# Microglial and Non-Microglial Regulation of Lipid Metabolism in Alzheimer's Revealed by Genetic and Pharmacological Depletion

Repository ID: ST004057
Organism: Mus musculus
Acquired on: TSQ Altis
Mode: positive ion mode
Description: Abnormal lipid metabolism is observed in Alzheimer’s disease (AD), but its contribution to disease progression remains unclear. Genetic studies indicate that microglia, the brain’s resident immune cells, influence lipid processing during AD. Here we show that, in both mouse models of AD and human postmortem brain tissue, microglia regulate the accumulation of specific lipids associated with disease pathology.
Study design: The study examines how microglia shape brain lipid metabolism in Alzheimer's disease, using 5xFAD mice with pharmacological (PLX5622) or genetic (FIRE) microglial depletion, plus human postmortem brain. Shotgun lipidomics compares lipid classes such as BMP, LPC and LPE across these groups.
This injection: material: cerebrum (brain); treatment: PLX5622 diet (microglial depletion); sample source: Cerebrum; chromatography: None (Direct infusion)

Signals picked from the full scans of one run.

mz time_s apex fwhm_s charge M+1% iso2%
550.4 24 1.4e4 5 - - -
832.6 25 1.4e5 4 - - -
834.5 25 1.0e5 3 - - -
831.6 25 8.7e4 7 - - -
829.6 25 8.6e4 4 1 70 -
832.1 25 7.5e4 5 - - -
807.6 25 6.4e4 4 - - -
894.5 25 5.6e4 4 - - -
962.2 25 2.8e4 5 - - -
984.0 25 2.6e4 7 - - -
886.2 25 2.6e4 9 - - -
703.3 25 1.8e4 10 - - -
509.0 25 1.8e4 10 - - -
591.8 25 1.6e4 8 - - -
853.9 25 1.2e4 11 - - -
517.3 26 6.6e4 4 - - -
519.2 26 3.7e4 5 1 52 -
887.8 26 3.7e4 3 - - -
876.9 26 3.5e4 4 - - -
722.0 26 2.9e4 9 - - -
994.1 26 2.5e4 7 - - -
924.0 26 2.2e4 7 - - -
876.0 26 1.7e4 7 - - -
844.0 26 1.7e4 6 - - -
592.9 26 1.3e4 6 - - -
598.7 26 1.3e4 8 - - -
580.7 26 1.0e4 7 - - -
712.5 27 7.4e4 4 - - -
618.8 27 5.0e4 6 - - -
851.5 27 4.9e4 5 - - -
538.4 27 3.9e4 4 - - -
620.3 27 3.3e4 3 - - -
705.1 27 3.0e4 8 - - -
558.9 27 2.9e4 9 - - -
704.2 27 2.9e4 7 - - -
689.8 27 2.7e4 6 - - -
726.1 27 2.3e4 11 - - -
999.3 27 1.4e4 6 - - -
555.8 27 1.3e4 7 - - -
646.4 27 1.3e4 3 - - -
551.0 27 1.0e4 4 - - -
657.4 28 9.6e4 5 - - -
751.0 28 6.3e4 7 - - -
585.0 28 6.3e4 5 - - -
891.9 28 4.0e4 8 - - -
842.2 28 3.7e4 5 - - -
566.1 28 3.1e4 6 - - -
897.8 28 2.9e4 7 - - -
721.1 29 4.3e4 7 - - -
549.1 29 3.8e4 7 - - -
733.1 29 3.8e4 7 - - -
538.9 29 1.9e4 7 - - -
667.1 29 1.6e4 4 - - -
874.1 29 1.3e4 7 - - -
820.5 30 3.0e4 7 - - -
641.0 30 1.5e4 8 - - -
611.0 30 1.2e4 6 - - -
998.0 50 2.8e5 280 - - -
993.6 50 2.7e5 274 - - -
863.1 52 2.8e5 7 - - -
956.2 52 2.7e5 258 - - -
968.5 52 2.6e5 25 - - -
887.0 53 2.8e5 26 - - -
910.1 53 2.5e5 251 - - -
975.6 53 2.5e5 31 1 94 -
982.7 54 2.7e5 29 - - -
997.4 54 2.5e5 265 - - -
940.8 54 2.1e5 6 - - -
641.2 55 2.8e5 249 - - -
937.9 55 2.5e5 262 - - -
948.0 55 2.4e5 254 - - -
966.3 56 2.8e5 10 - - -
650.9 56 2.2e5 249 - - -
981.9 56 1.6e5 7 - - -
945.1 57 2.6e5 264 - - -
686.7 57 2.2e5 29 - - -
977.6 58 2.8e5 308 - - -
917.3 58 2.8e5 249 - - -
995.2 58 2.7e5 251 - - -
875.1 59 2.8e5 256 - - -
973.1 59 2.7e5 246 - - -
951.2 60 2.8e5 269 - - -
964.0 60 2.7e5 285 - - -
982.4 60 2.6e5 255 - - -
991.3 60 2.4e5 269 1 98 -
997.0 60 2.2e5 252 - - -
883.0 60 1.9e5 252 - - -
927.9 301 2.3e5 255 - - -
907.9 301 2.2e5 249 - - -
980.1 301 2.2e5 275 - - -
609.6 301 2.2e5 248 - - -
978.0 301 2.1e5 281 - - -
626.9 301 1.8e5 249 - - -
907.0 302 2.2e5 8 - - -
615.8 303 2.0e5 6 - - -
987.0 304 2.3e5 259 - - -
867.3 304 2.3e5 253 - - -
859.3 304 2.2e5 251 - - -
616.7 304 1.8e5 245 - - -
920.2 305 2.7e5 255 - - -
601.7 305 2.3e5 6 - - -
670.2 305 1.8e5 249 - - -
878.9 305 2.6e5 8 - - -
962.0 305 2.1e5 12 1 92 -
870.0 306 2.7e5 8 - - -
611.8 306 1.9e5 254 - - -
923.9 306 1.8e5 22 - - -
954.0 307 2.4e5 281 - - -
982.7 307 2.2e5 5 - - -
609.4 307 2.2e5 8 - - -
624.8 307 2.0e5 6 - - -
876.0 308 2.8e5 10 - - -
901.2 308 2.7e5 22 - - -
939.1 308 2.6e5 12 - - -
964.7 308 2.6e5 253 - - -
974.4 308 2.5e5 286 - - -
609.1 308 2.1e5 260 - - -
936.0 308 1.6e5 253 - - -
996.6 309 2.6e5 264 - - -
617.8 309 2.3e5 7 - - -
959.9 309 2.3e5 22 - - -
705.0 309 2.2e5 7 - - -
902.1 309 2.6e5 11 - - -
619.4 309 2.2e5 10 - - -
866.8 310 2.8e5 6 - - -
603.9 310 2.7e5 6 - - -
933.1 310 2.7e5 17 - - -
938.4 310 2.5e5 9 - - -
604.8 310 2.4e5 8 - - -
648.0 310 2.3e5 6 - - -
628.9 310 2.1e5 16 - - -
998.6 311 2.7e5 27 - - -
714.5 311 2.6e5 31 - - -
903.9 311 2.6e5 9 - - -
649.9 311 2.3e5 255 - - -
615.0 311 2.3e5 10 - - -
720.0 311 2.3e5 13 - - -
614.2 311 1.6e5 6 - - -
923.5 312 2.7e5 6 - - -
889.9 312 2.6e5 8 - - -
913.0 312 2.5e5 12 - - -
968.2 312 2.4e5 288 - - -
976.7 312 2.4e5 270 - - -
982.6 313 2.7e5 11 - - -
662.0 313 2.4e5 16 - - -
939.9 313 1.8e5 6 - - -
948.3 314 2.6e5 23 - - -
991.8 314 2.5e5 22 - - -
954.3 314 2.4e5 10 - - -
656.7 314 2.0e5 6 - - -
934.6 315 2.8e5 30 - - -
677.9 315 2.5e5 16 - - -
999.3 315 2.3e5 10 - - -
990.7 315 2.2e5 10 - - -
610.1 315 2.0e5 67 - - -
981.1 316 2.6e5 313 - - -
995.4 317 2.6e5 16 - - -
978.9 317 2.5e5 5 1 97 -
928.8 317 2.5e5 15 - - -
985.4 317 2.3e5 13 - - -
616.9 317 2.2e5 12 - - -
635.9 317 2.1e5 18 - - -
664.2 317 1.9e5 10 - - -
918.5 317 2.8e5 28 - - -
930.0 317 2.7e5 11 - - -
649.2 317 1.8e5 14 - - -
997.0 318 2.8e5 4 - - -
671.6 318 2.4e5 17 - - -
977.2 318 2.3e5 13 - - -
921.2 318 2.3e5 18 1 69 -
658.9 318 1.9e5 18 - - -
625.7 318 1.9e5 5 - - -
608.2 318 1.6e5 30 - - -
613.7 319 2.0e5 17 - - -
967.7 320 2.8e5 26 1 97 -
934.1 320 2.4e5 10 1 91 -
635.1 320 2.4e5 6 - - -
638.4 320 2.0e5 18 - - -
607.0 320 1.4e5 7 - - -
873.2 321 2.8e5 9 - - -
633.1 321 2.8e5 13 - - -
911.4 321 2.7e5 6 - - -
642.9 321 2.3e5 14 - - -
611.1 321 1.9e5 6 - - -
989.4 321 2.5e5 9 - - -
943.5 322 2.6e5 30 - - -
629.8 322 2.5e5 10 - - -
939.0 322 2.3e5 3 - - -
655.9 322 1.8e5 15 - - -
618.2 322 1.8e5 6 - - -
608.8 322 1.4e5 4 - - -
667.9 323 2.5e5 10 - - -
882.0 323 2.2e5 6 - - -
988.3 323 2.1e5 7 - - -
677.4 324 2.7e5 11 - - -
951.7 324 2.6e5 42 - - -
965.0 324 2.2e5 7 - - -
975.3 325 2.8e5 38 - - -
899.0 325 2.7e5 15 - - -
917.2 325 2.7e5 20 - - -
